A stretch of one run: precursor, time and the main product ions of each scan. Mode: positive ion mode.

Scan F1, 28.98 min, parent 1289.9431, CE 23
strong (>30%): 151.1938 177.0963 226.8783 296.2366 762.8626

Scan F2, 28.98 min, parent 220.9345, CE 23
strong (>30%): 90.9766
medium (5-30%): 51.1535 53.2536 68.6549 76.7699 98.3368 112.7213 113.5146 129.6427 151.2042 205.4762 209.6931

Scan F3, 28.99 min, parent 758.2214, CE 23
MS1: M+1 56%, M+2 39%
strong (>30%): 281.0509 299.0614 355.0697 359.0288 415.0369 429.0887 503.1071
medium (5-30%): 149.0452 167.0553 221.0849 222.0760 225.0429 239.0953 295.1046 299.0815 341.0181 481.7708 758.2228
weak (<5%): 105.8472 294.3259 311.8872 312.2466

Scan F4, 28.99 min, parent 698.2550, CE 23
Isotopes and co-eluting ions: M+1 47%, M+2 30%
strong (>30%): 88.7285 117.9800 138.2545 144.6533 163.4660 304.5277 369.1230 582.5683

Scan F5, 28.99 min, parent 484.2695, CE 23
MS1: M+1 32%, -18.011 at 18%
strong (>30%): 109.9328 132.9252 228.9657 282.1276 331.8060 484.2754

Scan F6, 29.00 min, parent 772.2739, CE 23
strong (>30%): 183.1437 264.8937 313.2038 460.3146 634.2084

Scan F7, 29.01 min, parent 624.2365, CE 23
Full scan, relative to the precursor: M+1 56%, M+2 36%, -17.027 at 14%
strong (>30%): 94.0745 205.0630 212.1500 221.0871 407.8519 431.3770 462.3264 477.4960 488.1319

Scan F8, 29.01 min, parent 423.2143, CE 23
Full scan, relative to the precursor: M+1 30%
strong (>30%): 423.2136
medium (5-30%): 170.1217 228.9592 228.9710 246.2424 275.8282 346.9286 414.6859

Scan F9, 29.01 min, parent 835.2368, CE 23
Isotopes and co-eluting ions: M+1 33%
strong (>30%): 113.8544 355.0711 358.0688 482.8209 541.3831 596.5165 597.9612

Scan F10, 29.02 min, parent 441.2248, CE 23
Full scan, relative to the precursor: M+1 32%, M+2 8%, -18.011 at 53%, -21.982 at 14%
strong (>30%): 441.2245
weak (<5%): 62.0217 140.9840 220.9182 222.7517

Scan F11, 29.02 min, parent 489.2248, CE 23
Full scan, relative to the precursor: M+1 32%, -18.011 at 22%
strong (>30%): 489.2253
medium (5-30%): 70.9330 167.0045 204.9569 258.3058 312.0340 450.5253

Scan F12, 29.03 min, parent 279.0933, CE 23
strong (>30%): 279.0930
medium (5-30%): 104.9070 174.2030 258.9367

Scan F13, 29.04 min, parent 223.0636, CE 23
strong (>30%): 202.0896 223.0640
medium (5-30%): 90.9405 94.0716 127.0112 136.0073 171.9342 215.7520

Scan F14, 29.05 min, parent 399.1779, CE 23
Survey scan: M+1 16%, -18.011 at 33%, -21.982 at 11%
strong (>30%): 399.1775
weak (<5%): 71.0835 122.8734 149.8591 202.0660 228.9709

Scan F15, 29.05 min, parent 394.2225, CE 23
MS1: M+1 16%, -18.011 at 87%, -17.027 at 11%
strong (>30%): 68.8928 76.0092 113.0074 142.9520 228.9614 330.0592

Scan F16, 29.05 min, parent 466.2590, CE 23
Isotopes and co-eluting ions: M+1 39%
strong (>30%): 62.0223 74.9559 128.1057 152.1992 311.9352

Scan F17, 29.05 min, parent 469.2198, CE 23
strong (>30%): 104.0529 121.8830 228.9649 234.1961 264.7623 435.7770 458.8950 469.2200

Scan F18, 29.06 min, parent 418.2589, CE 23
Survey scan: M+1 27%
strong (>30%): 50.8702 61.3447 88.9781 90.1268 93.7139 137.5863 152.2359 162.4118 198.9549 277.3692

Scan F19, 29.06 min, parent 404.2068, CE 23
strong (>30%): 53.2205 70.4382 144.2234 195.5655 202.0896 260.5023

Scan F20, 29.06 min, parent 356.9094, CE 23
strong (>30%): 115.0200 145.1646 157.9825 224.1858 278.3448 348.7681

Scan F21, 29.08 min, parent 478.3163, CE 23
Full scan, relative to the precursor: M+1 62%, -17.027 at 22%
strong (>30%): 72.9263 129.0913 228.9646 368.0512 464.4224

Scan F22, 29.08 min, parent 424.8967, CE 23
strong (>30%): 79.0421 136.8620 177.9156 286.2024 337.3854 372.4235 374.1418 411.0429

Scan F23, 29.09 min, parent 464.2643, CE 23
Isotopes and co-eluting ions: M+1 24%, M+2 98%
strong (>30%): 203.0859
medium (5-30%): 88.0372 103.0992 117.0921 131.0105 178.7989 228.9641 255.8134 352.3559 421.9407

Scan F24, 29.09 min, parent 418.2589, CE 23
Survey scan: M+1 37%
strong (>30%): 128.1301 158.0115 176.8106 202.7622 244.9533 315.0444

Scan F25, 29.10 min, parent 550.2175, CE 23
strong (>30%): 66.0132 203.0974 246.8980 486.2789

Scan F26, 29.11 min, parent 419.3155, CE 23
strong (>30%): 88.9782 202.0896 321.9525 385.4425

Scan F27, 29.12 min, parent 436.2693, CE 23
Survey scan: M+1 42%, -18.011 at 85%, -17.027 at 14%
strong (>30%): 107.1404 131.9045 228.9635 240.0680

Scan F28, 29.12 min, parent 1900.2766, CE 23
strong (>30%): 158.1997 159.6431 168.7222 169.8596 202.0895 233.6469 277.9940 311.3198 316.2879 331.6443 384.6183 448.4097 485.8083 557.5936 602.7859 779.7691 1679.0271

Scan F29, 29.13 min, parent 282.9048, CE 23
strong (>30%): 76.1924 87.3068 88.9781 117.5057 121.2928 194.3496 206.2788 234.2533

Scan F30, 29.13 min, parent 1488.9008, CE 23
strong (>30%): 348.2295 422.9798 480.5546 1461.2717

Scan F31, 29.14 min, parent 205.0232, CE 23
strong (>30%): 205.0233
medium (5-30%): 57.9562 88.9782

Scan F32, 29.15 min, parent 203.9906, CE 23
strong (>30%): 203.9906
medium (5-30%): 68.0628

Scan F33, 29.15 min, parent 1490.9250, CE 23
strong (>30%): 175.1596 247.0242 374.3640 410.1730 619.7505 631.0961 885.8838 978.4907 1256.9185

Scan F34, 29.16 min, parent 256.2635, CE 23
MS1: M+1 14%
strong (>30%): 256.2634
weak (<5%): 202.0895

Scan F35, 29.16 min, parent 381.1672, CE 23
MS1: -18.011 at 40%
strong (>30%): 381.1670
medium (5-30%): 78.9409 202.0896 204.9323 213.2533

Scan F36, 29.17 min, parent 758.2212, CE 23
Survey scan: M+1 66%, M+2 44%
strong (>30%): 281.0512 299.0615 355.0701 359.0280 415.0367 429.0883 503.1063
medium (5-30%): 129.9531 149.0451 152.1363 167.0554 202.0895 221.0847 225.0429 228.9692 239.0954 295.1040 341.0183 622.1701 624.0847 680.6362 758.2205

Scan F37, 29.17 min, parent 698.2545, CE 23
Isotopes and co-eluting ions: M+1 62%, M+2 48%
strong (>30%): 161.1089 228.9643 295.1029 332.7185 369.1214

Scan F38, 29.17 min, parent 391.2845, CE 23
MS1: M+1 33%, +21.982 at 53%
strong (>30%): 50.9507 81.1107 144.0792 202.1274 265.9044

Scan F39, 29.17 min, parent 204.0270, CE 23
strong (>30%): 204.0267
medium (5-30%): 80.0327 88.9783

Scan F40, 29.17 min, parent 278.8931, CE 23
strong (>30%): 73.2300 89.9154 102.1833 167.6106 171.3363

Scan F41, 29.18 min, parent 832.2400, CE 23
strong (>30%): 299.0620 355.0702 429.0890
medium (5-30%): 219.0368 221.0852 228.9713 239.0957 281.0512 313.0113 665.2184

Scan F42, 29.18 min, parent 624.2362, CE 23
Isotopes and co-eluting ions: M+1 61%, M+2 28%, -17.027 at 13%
strong (>30%): 171.9999 261.2818 271.8831 307.2261 452.7075

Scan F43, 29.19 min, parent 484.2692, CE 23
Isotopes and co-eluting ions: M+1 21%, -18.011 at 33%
strong (>30%): 65.0276 87.9200 106.0690 169.0441 254.1316 331.2241 352.0131

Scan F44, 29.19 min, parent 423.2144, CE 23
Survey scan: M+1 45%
strong (>30%): 423.2139
medium (5-30%): 50.1455 51.7769 54.0008 82.4275 85.1876 100.6600 102.5838 211.7035

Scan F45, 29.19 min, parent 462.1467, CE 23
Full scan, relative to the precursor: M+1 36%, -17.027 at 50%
strong (>30%): 202.0782
medium (5-30%): 86.9751 168.9978 169.8386 189.0991 303.0616 362.0048 388.0153 395.3004 459.9909

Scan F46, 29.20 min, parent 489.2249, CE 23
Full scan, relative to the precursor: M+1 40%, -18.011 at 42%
strong (>30%): 202.0776 489.2246
medium (5-30%): 56.0580 61.9710 114.0334 203.0837 206.7676 217.1648 228.9623 268.2090 318.8851 325.9156 400.9854 434.0824

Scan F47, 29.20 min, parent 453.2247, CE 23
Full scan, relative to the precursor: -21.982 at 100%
strong (>30%): 202.0776 453.2263
medium (5-30%): 90.0035 171.8600 220.8503

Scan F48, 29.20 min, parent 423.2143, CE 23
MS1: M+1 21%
strong (>30%): 202.0776
medium (5-30%): 81.0099 202.0669 396.2071

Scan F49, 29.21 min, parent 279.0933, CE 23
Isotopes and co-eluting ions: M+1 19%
strong (>30%): 202.0775 279.0931
medium (5-30%): 52.0443 54.0244 64.9296 84.0035 203.0834 204.0934

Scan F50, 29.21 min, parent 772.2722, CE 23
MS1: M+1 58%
strong (>30%): 80.9481 86.9442 92.8620 101.8814 138.0790 296.7818 624.0637 628.9476 666.1647

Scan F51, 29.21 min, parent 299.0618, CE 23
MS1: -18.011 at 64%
strong (>30%): 202.0777 228.9604 228.9748
medium (5-30%): 76.0008 77.0091 100.1053 102.9472 112.9706 122.1295 173.0588 202.9782 225.1270

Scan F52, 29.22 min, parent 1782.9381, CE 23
strong (>30%): 202.0784
medium (5-30%): 158.8683 209.1798 218.6421 278.5152 287.6817 312.0620 455.5955 505.5067 509.9084 843.5770 1202.5454

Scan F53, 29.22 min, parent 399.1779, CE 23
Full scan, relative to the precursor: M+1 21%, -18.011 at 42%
strong (>30%): 399.1776
medium (5-30%): 202.0780
weak (<5%): 65.9919 88.0082 96.0580 99.9089 228.9665 340.9673

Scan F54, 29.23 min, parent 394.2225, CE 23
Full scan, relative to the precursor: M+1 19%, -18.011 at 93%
strong (>30%): 54.9604 116.0579 159.0757 331.0500

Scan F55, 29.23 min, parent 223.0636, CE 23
strong (>30%): 202.0779 223.0640
medium (5-30%): 90.0276 126.9502 218.8109

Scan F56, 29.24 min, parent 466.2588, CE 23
strong (>30%): 231.8466 274.7119 310.1759 317.1389 345.8693 398.2423

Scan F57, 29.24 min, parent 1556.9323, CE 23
strong (>30%): 152.9347 155.3799 160.4578 195.3277 278.4532 293.4859 398.0229 438.2762 525.0137 786.7328 1309.0211 1392.4402

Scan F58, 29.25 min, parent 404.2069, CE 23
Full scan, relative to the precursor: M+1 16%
strong (>30%): 81.8886 100.0121 100.9313 160.8898 254.3126 291.3635 356.2692

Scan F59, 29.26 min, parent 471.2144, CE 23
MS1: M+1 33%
strong (>30%): 471.2148
medium (5-30%): 194.8107 216.8905 274.1748 460.1785

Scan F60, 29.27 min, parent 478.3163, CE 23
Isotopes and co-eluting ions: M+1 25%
strong (>30%): 60.9894 72.8784 123.9810 146.1689 254.7673 286.7320 452.3925

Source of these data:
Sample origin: Homo sapiens
Mass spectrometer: Thermo Orbitrap Exploris 240
Material: cultured fibroblast cells
Strain: HFF-hTERT fibroblasts
Treatment: HCMV infection (TB40/E-GFP)
Time: 72 hours post infection
Title: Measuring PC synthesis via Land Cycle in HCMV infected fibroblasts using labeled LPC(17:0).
